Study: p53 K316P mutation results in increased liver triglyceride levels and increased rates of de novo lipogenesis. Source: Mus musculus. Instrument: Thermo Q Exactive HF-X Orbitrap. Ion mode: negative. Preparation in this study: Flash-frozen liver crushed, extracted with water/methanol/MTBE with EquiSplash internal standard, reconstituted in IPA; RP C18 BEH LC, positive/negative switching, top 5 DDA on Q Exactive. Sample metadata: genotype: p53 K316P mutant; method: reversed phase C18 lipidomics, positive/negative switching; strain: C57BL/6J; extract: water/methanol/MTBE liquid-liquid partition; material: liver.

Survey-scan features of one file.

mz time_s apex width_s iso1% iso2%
425.0049 254 7.2e4 7 - -
523.0020 254 6.6e4 10 - -
863.5301 256 3.1e5 8 - -
302.2065 256 1.3e5 13 - -
710.4262 256 1.0e5 15 - -
1202.8397 256 9.0e4 9 - -
292.9839 256 7.6e4 13 - -
404.9967 256 6.7e4 11 - -
278.9867 257 1.1e5 28 - -
457.0107 257 7.7e4 23 - -
445.0106 257 7.1e4 12 - -
466.2941 258 9.8e4 15 - -
529.0115 258 7.9e4 14 - -
320.9974 258 6.9e4 10 - -
434.9888 258 6.7e4 12 - -
381.0163 258 6.3e4 7 - -
387.0080 259 7.9e4 11 - -
361.0098 259 5.7e4 7 - -
862.6295 261 2.1e5 8 - -
500.0422 262 7.3e4 14 - -
353.0042 262 6.8e4 12 - -
327.2332 263 4.3e5 14 33 -
302.0308 263 1.2e5 15 - -
1198.8198 263 1.1e5 22 80 -
505.0111 263 7.2e4 15 - -
511.0003 263 7.2e4 11 - -
449.0236 263 7.0e4 14 - -
334.9939 263 6.0e4 12 - -
473.0044 264 1.2e5 14 - -
379.0011 264 1.1e5 8 - -
418.9946 264 9.7e4 53 - -
330.9821 264 8.5e4 12 - -
453.0174 264 8.0e4 11 - -
347.0127 264 7.9e4 15 - -
1217.8307 264 7.5e4 6 - -
292.9837 264 7.1e4 6 - -
401.0038 265 1.1e5 20 - -
406.9950 265 9.1e4 19 - -
669.5074 265 7.2e4 7 - -
356.9981 265 7.2e4 16 - -
389.0049 265 7.0e4 36 - -
444.9918 267 8.0e4 9 - -
464.9981 268 9.9e4 19 - -
257.0288 268 9.2e4 11 - -
302.9877 268 8.3e4 13 - -
264.9908 269 1.4e5 56 - -
373.0106 269 1.2e5 66 - -
245.0043 269 1.1e5 12 - -
358.9946 269 1.1e5 28 - -
392.9975 271 9.6e4 19 - -
409.0298 271 8.7e4 13 - -
337.0092 271 8.6e4 12 - -
374.9882 271 7.7e4 9 - -
393.0163 271 6.6e4 15 - -
341.0040 272 1.5e5 37 - -
368.9981 272 1.0e5 9 - -
447.0082 272 8.0e4 12 - -
343.0001 272 7.0e4 10 - -
218.7406 273 2.5e5 22 - -
1265.9800 273 1.5e5 9 - -
454.0367 273 1.2e5 16 - -
318.9999 273 1.1e5 23 - -
515.0141 273 8.4e4 8 - -
863.5388 274 3.2e5 14 - -
299.0685 274 1.8e5 57 - -
331.0003 274 1.3e5 8 - -
350.9887 274 1.2e5 19 - -
498.0421 276 1.6e5 9 - -
487.0207 276 1.2e5 27 - -
456.9922 276 1.2e5 13 - -
232.9842 276 1.0e5 12 - -
307.0002 276 1.0e5 26 - -
429.1058 277 5.0e5 13 - -
440.9994 277 1.3e5 127 - -
1185.8314 277 1.1e5 9 - -
346.9941 277 1.1e5 12 - -
431.1029 279 3.6e5 10 - -
439.1347 279 2.5e5 12 - -
295.1753 279 2.4e5 26 - -
235.9261 279 1.4e5 39 - -
363.0070 279 1.2e5 17 - -
453.2894 279 1.1e5 9 - -
469.2845 280 3.8e5 17 - -
354.2042 280 3.3e5 19 - -
323.1901 280 2.7e5 17 - -
307.1950 280 2.4e5 17 - -
322.2141 280 2.3e5 17 - -
1216.8304 280 1.4e5 22 - -
736.2758 282 3.3e5 16 - -
558.3343 282 2.9e5 17 - -
529.3061 282 2.6e5 23 - -
669.5065 282 2.3e5 7 - -
367.2166 282 2.3e5 14 - -
585.3531 282 1.9e5 17 - -
653.2643 282 1.8e5 14 - -
471.0073 282 1.2e5 11 - -
608.2667 283 5.3e5 17 38 -
310.1779 283 4.3e5 19 - -
804.2634 283 2.7e5 10 - -
338.2093 283 2.3e5 16 - -
